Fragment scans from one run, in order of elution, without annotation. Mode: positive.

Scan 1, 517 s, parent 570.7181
83.086 (599), 141.074 (579), 157.106 (540), 164.931 (540), 184.884 (791), 186.124 (637), 239.960 (540), 282.277 (830), 297.126 (521), 300.286 (869), 354.810 (540), 381.214 (540), 401.224 (560), 438.299 (599), 495.587 (714), 557.996 (540), 568.581 (3185), 570.721 (10000)

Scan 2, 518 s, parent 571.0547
80.947 (943), 81.042 (490), 107.088 (509), 109.107 (528), 140.982 (453), 169.037 (547), 184.891 (1227), 187.124 (642), 252.923 (509), 253.869 (698), 262.133 (698), 282.280 (1188), 284.812 (660), 300.286 (490), 551.529 (509), 568.561 (1472), 569.431 (566), 571.055 (10000)

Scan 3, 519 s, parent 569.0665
81.032 (4922), 90.975 (5385), 117.094 (5078), 157.107 (6154), 160.110 (5231), 200.944 (4769), 242.852 (4922), 273.972 (4769), 282.315 (6310), 286.822 (5385), 300.304 (5231), 337.121 (5847), 342.776 (10000), 352.802 (7849), 353.804 (5847), 525.392 (4769), 527.353 (6154), 553.436 (7230)

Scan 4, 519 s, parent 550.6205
89.061 (312), 117.091 (867), 175.138 (379), 184.887 (325), 216.917 (285), 218.886 (339), 233.175 (312), 248.995 (366), 296.331 (352), 298.346 (555), 299.352 (488), 382.770 (312), 430.742 (312), 491.346 (366), 502.886 (434), 531.126 (434), 547.492 (461), 550.627 (10000)

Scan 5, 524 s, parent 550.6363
115.078 (446), 157.027 (414), 158.109 (510), 183.069 (541), 216.919 (732), 262.193 (446), 282.277 (669), 298.347 (1831), 311.180 (541), 324.954 (382), 338.004 (414), 346.855 (366), 416.797 (828), 476.690 (526), 488.685 (414), 504.996 (462), 548.126 (478), 550.632 (10000)

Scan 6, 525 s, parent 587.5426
117.095 (969), 215.145 (748), 216.103 (582), 216.926 (942), 251.141 (748), 346.809 (582), 350.798 (748), 358.754 (859), 371.953 (637), 416.771 (609), 417.781 (969), 419.129 (776), 437.779 (693), 456.988 (748), 567.631 (665), 573.828 (803), 585.457 (942), 587.550 (10000)

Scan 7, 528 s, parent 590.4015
80.947 (400), 82.945 (360), 117.092 (410), 175.135 (831), 186.104 (300), 190.912 (360), 208.902 (290), 252.882 (360), 281.079 (330), 284.813 (710), 310.314 (340), 352.803 (811), 429.791 (340), 587.335 (370), 587.492 (661), 587.552 (8310), 588.558 (3354), 590.396 (10000)

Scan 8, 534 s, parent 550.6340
90.979 (209), 158.948 (218), 168.084 (199), 184.886 (190), 190.898 (517), 215.020 (308), 222.993 (281), 245.075 (254), 283.282 (236), 298.345 (716), 304.172 (199), 308.225 (218), 416.828 (272), 426.151 (199), 484.689 (190), 502.845 (190), 547.382 (345), 550.629 (10000)

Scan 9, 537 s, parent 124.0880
83.057 (167), 115.966 (273), 124.087 (10000)

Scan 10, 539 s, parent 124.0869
84.044 (86), 110.087 (98), 113.062 (73), 115.935 (94), 116.970 (111), 121.966 (81), 124.087 (10000)

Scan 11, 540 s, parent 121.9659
82.066 (1111), 121.967 (10000)

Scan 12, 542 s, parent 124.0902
76.879 (70), 83.062 (133), 84.058 (94), 115.950 (58), 119.961 (68), 124.087 (10000)

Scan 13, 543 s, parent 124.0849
83.061 (244), 84.043 (74), 97.075 (116), 107.060 (163), 108.067 (93), 116.968 (74), 124.087 (10000)

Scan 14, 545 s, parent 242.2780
90.977 (6604), 113.134 (3962), 125.972 (4150), 135.004 (3018), 162.104 (4716), 184.892 (10000)

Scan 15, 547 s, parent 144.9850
85.038 (152), 105.024 (134), 117.977 (105), 121.925 (146), 121.966 (10000), 122.968 (421), 123.962 (485), 131.962 (1344), 144.982 (2349)

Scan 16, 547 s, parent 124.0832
83.060 (152), 84.063 (68), 107.060 (60), 108.079 (87), 115.968 (97), 116.973 (52), 124.087 (10000)

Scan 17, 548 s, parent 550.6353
81.031 (179), 117.091 (247), 158.969 (209), 182.879 (247), 195.102 (232), 216.925 (381), 249.065 (239), 255.069 (209), 280.276 (194), 298.253 (187), 298.342 (1285), 300.350 (224), 308.160 (209), 317.883 (187), 345.248 (209), 352.428 (209), 542.210 (202), 550.629 (10000)

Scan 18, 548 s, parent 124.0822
83.058 (10000), 85.078 (7298), 107.058 (8649)

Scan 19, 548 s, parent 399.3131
80.946 (1473), 90.967 (751), 163.077 (578), 184.888 (1821), 190.908 (2573), 226.949 (723), 232.955 (665), 234.986 (665), 253.125 (751), 284.813 (809), 284.853 (693), 285.066 (636), 299.162 (1069), 367.998 (867), 373.967 (781), 397.296 (578), 397.355 (1098), 399.308 (10000)

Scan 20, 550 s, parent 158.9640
90.978 (10000), 117.957 (570), 131.955 (506)

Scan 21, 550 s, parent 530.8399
90.978 (3352), 158.963 (3264), 184.884 (883), 185.882 (823), 190.900 (1530), 191.904 (1206), 195.974 (765), 226.952 (10000), 227.955 (912), 252.880 (823), 289.212 (823), 326.817 (823), 326.918 (823), 362.128 (735), 362.930 (1030), 362.999 (1000), 434.290 (765), 530.839 (1235)

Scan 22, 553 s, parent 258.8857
90.956 (717), 90.977 (10000), 105.005 (478), 107.960 (687), 160.085 (597), 175.087 (567), 190.909 (1045), 191.019 (478), 218.111 (657), 219.140 (717), 240.267 (1105)

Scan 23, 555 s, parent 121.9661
121.077 (1180), 121.965 (10000), 122.055 (1925), 122.097 (2732)

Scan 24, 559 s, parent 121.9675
121.895 (1212), 121.966 (10000), 122.070 (2615)

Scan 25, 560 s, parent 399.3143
80.949 (3183), 184.891 (2386), 190.903 (5909), 191.901 (3522), 208.917 (5116), 214.049 (2614), 226.961 (2500), 233.015 (2614), 239.754 (2274), 261.017 (2841), 261.102 (2728), 284.810 (7732), 285.811 (2274), 351.842 (2500), 352.807 (3069), 352.829 (2614), 367.002 (2386), 397.324 (10000)

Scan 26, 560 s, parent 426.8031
80.949 (541), 90.977 (10000), 120.985 (593), 158.964 (799), 172.988 (748), 177.043 (567), 190.895 (2268), 208.891 (541), 226.949 (1649), 252.888 (850), 257.863 (670), 258.886 (1469), 310.836 (850), 355.298 (541), 357.206 (645), 359.872 (645), 388.001 (619), 425.231 (721)

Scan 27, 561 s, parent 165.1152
84.028 (1550), 105.044 (1123), 119.976 (1283), 124.086 (10000), 125.084 (4065), 148.085 (3584), 149.036 (1498), 149.088 (1444), 165.114 (6470)

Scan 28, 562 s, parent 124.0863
83.062 (157), 124.087 (10000)

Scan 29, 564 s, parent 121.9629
98.923 (501), 103.958 (836), 121.965 (10000)

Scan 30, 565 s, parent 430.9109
90.976 (5566), 91.983 (800), 108.002 (900), 126.018 (1033), 158.966 (2300), 161.086 (933), 190.029 (1533), 226.948 (10000), 227.947 (733), 233.023 (933), 252.876 (1367), 294.098 (1133), 311.295 (1067), 342.780 (1566), 359.216 (933), 362.931 (933), 363.967 (867), 429.293 (1300)

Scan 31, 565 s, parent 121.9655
120.976 (337), 121.966 (10000), 122.418 (506)

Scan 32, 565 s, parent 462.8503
90.979 (5762), 120.990 (500), 158.965 (6118), 159.969 (833), 164.061 (928), 184.893 (809), 193.845 (857), 226.952 (10000), 227.900 (500), 243.941 (547), 254.970 (524), 284.776 (524), 284.804 (500), 386.958 (500), 398.187 (500), 417.900 (547), 419.145 (500), 440.979 (667)

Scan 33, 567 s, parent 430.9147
80.947 (590), 90.976 (1252), 158.968 (1591), 166.108 (566), 184.887 (916), 200.929 (313), 206.053 (385), 226.950 (10000), 227.923 (410), 252.881 (674), 265.966 (337), 319.292 (398), 373.202 (349), 428.300 (590), 428.338 (458), 429.204 (398), 429.275 (1024), 429.305 (795)

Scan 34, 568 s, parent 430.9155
80.950 (500), 90.976 (6401), 158.966 (1000), 184.892 (725), 190.878 (500), 214.892 (525), 226.951 (10000), 229.005 (550), 252.854 (475), 295.086 (900), 295.909 (625), 320.862 (525), 338.317 (575), 388.979 (550), 425.159 (775), 428.328 (850), 429.280 (1225), 429.320 (1750)

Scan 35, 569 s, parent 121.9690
105.068 (706), 120.078 (981), 121.966 (10000)

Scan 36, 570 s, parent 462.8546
81.071 (931), 90.976 (3975), 144.039 (1087), 152.988 (714), 158.965 (8076), 164.076 (714), 173.022 (839), 219.069 (994), 226.921 (1677), 226.950 (10000), 234.826 (931), 258.091 (1149), 300.802 (776), 300.901 (714), 326.998 (1056), 344.981 (839), 378.976 (807), 418.015 (745)

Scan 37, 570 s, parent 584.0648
80.948 (1461), 148.937 (2009), 158.963 (1644), 184.893 (2832), 206.137 (1644), 226.953 (4429), 248.861 (3196), 250.851 (2421), 294.949 (1781), 400.773 (1598), 420.795 (2556), 447.904 (1689), 485.392 (2009), 509.754 (1461), 554.919 (1461), 570.358 (1461), 582.358 (3013), 584.067 (10000)

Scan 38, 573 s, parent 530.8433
90.977 (1975), 158.964 (963), 165.017 (325), 195.063 (612), 213.215 (287), 226.952 (10000), 227.966 (325), 242.843 (325), 291.068 (425), 295.116 (300), 298.930 (400), 316.962 (325), 324.801 (312), 337.998 (325), 341.806 (350), 363.107 (338), 471.361 (575), 516.015 (500)

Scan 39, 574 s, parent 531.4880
90.975 (700), 158.964 (2390), 165.072 (270), 184.876 (360), 192.901 (380), 193.051 (340), 200.955 (740), 226.949 (10000), 228.955 (340), 260.035 (330), 274.138 (290), 362.927 (490), 367.122 (340), 394.886 (320), 471.037 (290), 483.808 (310), 529.412 (380), 531.484 (4221)

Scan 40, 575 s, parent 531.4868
90.977 (1302), 158.964 (916), 199.092 (261), 200.950 (387), 216.942 (211), 226.950 (5830), 227.950 (479), 294.934 (310), 326.900 (275), 326.940 (289), 362.919 (366), 364.984 (246), 411.222 (253), 489.810 (303), 490.012 (239), 497.051 (232), 529.284 (310), 531.488 (10000)

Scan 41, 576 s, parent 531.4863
90.977 (1487), 158.965 (807), 168.038 (165), 192.905 (223), 195.970 (149), 226.951 (5103), 227.005 (181), 227.958 (250), 294.942 (282), 298.995 (228), 325.082 (149), 326.882 (149), 329.017 (149), 364.960 (186), 488.322 (181), 489.998 (202), 529.020 (143), 531.487 (10000)

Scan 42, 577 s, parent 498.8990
90.977 (2725), 95.085 (608), 146.031 (584), 158.966 (3140), 163.001 (681), 184.885 (706), 226.953 (10000), 284.813 (949), 296.955 (1241), 308.935 (657), 331.179 (779), 361.232 (900), 362.921 (1046), 370.852 (632), 371.025 (632), 417.993 (803), 495.805 (706), 497.230 (779)

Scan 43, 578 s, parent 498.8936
90.979 (4299), 101.070 (977), 158.962 (1433), 175.955 (847), 184.889 (1628), 190.877 (814), 216.028 (847), 226.949 (10000), 261.078 (912), 261.132 (814), 286.799 (977), 286.977 (814), 294.941 (1759), 327.848 (782), 380.174 (880), 431.075 (814), 496.382 (1075), 496.824 (1433)

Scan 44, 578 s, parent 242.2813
85.101 (7936), 90.976 (4128), 99.119 (5238), 107.971 (10000), 115.947 (3651), 116.972 (3015), 119.087 (2698), 122.991 (4762), 149.136 (4445), 158.958 (3015), 162.906 (3334), 175.955 (3968), 184.980 (4285), 185.899 (6826)

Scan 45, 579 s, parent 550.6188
90.978 (2408), 135.006 (2482), 158.966 (2043), 170.961 (2043), 190.902 (2335), 216.928 (4159), 226.948 (2919), 245.121 (2335), 270.863 (2043), 298.348 (10000), 299.350 (2846), 345.239 (2043), 382.949 (2554), 383.012 (1971), 441.941 (2554), 489.328 (2554), 547.374 (2991), 548.396 (2190)

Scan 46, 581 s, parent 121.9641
95.061 (1188), 107.071 (672), 121.967 (10000)

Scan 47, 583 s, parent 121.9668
95.059 (757), 110.061 (599), 121.967 (10000)

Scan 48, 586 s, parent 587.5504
78.978 (484), 143.106 (484), 158.966 (786), 177.012 (524), 184.892 (1553), 216.926 (1069), 226.958 (927), 281.904 (504), 284.920 (524), 331.262 (524), 352.800 (1210), 419.039 (645), 420.885 (746), 584.536 (504), 585.370 (585), 585.411 (524), 585.574 (645), 587.550 (10000)

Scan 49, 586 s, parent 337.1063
135.002 (1138), 169.032 (347), 190.909 (325), 200.859 (206), 202.993 (238), 216.922 (206), 222.987 (173), 242.280 (260), 337.105 (10000)

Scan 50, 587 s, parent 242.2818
107.967 (530), 172.978 (1035), 176.994 (429), 179.981 (631), 185.035 (581), 185.107 (606), 197.982 (657), 201.091 (631), 202.141 (657), 202.901 (707), 226.212 (631), 233.898 (530), 242.285 (10000)

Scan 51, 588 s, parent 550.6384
90.976 (3273), 169.033 (1091), 199.011 (1228), 207.960 (1046), 210.916 (1545), 216.919 (2000), 226.950 (2455), 233.117 (1091), 258.961 (1454), 294.000 (1500), 298.346 (10000), 298.797 (1136), 299.350 (3499), 306.985 (1136), 399.165 (1228), 412.993 (1272), 415.992 (1136), 485.357 (1318)

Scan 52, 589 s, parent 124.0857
82.067 (61), 83.059 (144), 84.043 (101), 124.087 (10000)

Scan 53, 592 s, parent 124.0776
82.939 (2873), 83.060 (10000), 97.074 (3104), 100.949 (2528), 107.063 (2069)

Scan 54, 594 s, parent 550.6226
90.979 (293), 104.996 (155), 158.945 (149), 189.015 (210), 194.962 (144), 243.107 (193), 243.941 (326), 258.076 (160), 296.335 (304), 298.343 (469), 299.350 (149), 318.876 (155), 343.011 (149), 345.240 (210), 383.007 (149), 530.529 (160), 547.363 (237), 550.627 (10000)

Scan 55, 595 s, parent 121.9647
96.220 (827), 121.965 (10000)

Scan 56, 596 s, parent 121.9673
121.967 (10000), 122.099 (1217)

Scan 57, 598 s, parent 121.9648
110.058 (544), 121.965 (10000)

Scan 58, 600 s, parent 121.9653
80.948 (360), 121.966 (10000)

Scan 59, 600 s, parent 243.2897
85.100 (2550), 87.973 (1634), 106.948 (1503), 107.968 (10000), 118.065 (1895), 158.963 (1438), 175.031 (2680), 179.987 (1503), 240.936 (1176), 241.175 (1372)

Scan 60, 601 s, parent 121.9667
82.073 (583), 103.958 (695), 121.965 (10000)

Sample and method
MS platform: impact
Run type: blank
Method: C18 reverse phase, ESI positive, Maxis Impact HD
Study: Malawi Legume Study
Tags: Stool, metabolomics
Repository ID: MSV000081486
